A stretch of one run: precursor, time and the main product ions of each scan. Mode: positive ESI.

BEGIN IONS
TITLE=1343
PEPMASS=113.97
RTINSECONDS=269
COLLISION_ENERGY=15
62.97 100
70.55 51
98.22 59
END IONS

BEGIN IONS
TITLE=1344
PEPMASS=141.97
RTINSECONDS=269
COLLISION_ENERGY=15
97.82 36
104.01 100
132.52 74
END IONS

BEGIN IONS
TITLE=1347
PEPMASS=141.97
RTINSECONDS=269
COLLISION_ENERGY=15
82.72 100
102.02 35
104.02 80
END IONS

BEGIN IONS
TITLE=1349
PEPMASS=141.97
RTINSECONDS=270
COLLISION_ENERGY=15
58.78 65
60.99 29
66.31 33
66.83 40
66.84 23
67.63 49
71.79 43
72.74 68
75.01 45
86.60 31
93.14 43
96.54 30
98.07 20
100.00 100
105.72 25
108.57 24
110.72 23
113.97 20
END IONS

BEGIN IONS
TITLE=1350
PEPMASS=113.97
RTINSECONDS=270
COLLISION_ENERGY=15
76.79 32
83.53 75
108.16 100
END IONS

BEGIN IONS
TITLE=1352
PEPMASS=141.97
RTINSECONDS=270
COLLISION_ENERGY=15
68.95 100
97.98 37
END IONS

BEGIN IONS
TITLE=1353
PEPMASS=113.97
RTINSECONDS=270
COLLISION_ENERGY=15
74.75 100
END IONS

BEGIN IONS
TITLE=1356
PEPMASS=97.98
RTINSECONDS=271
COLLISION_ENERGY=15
50.18 22
50.31 30
50.37 59
52.86 21
56.55 85
57.75 30
58.07 14
58.93 62
59.46 48
60.19 20
60.93 18
63.68 45
64.59 100
64.86 61
65.35 27
69.09 56
73.44 49
END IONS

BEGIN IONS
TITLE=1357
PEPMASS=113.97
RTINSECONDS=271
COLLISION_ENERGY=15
54.61 100
72.94 49
95.59 90
98.62 90
END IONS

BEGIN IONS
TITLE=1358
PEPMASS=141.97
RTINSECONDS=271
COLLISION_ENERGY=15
52.75 36
54.59 47
84.97 100
93.59 23
END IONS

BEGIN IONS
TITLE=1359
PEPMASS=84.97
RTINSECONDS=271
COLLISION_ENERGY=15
51.94 100
END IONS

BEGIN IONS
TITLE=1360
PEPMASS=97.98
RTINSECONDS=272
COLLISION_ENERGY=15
57.22 100
END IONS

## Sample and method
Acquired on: Waters SYNAPT G2-S
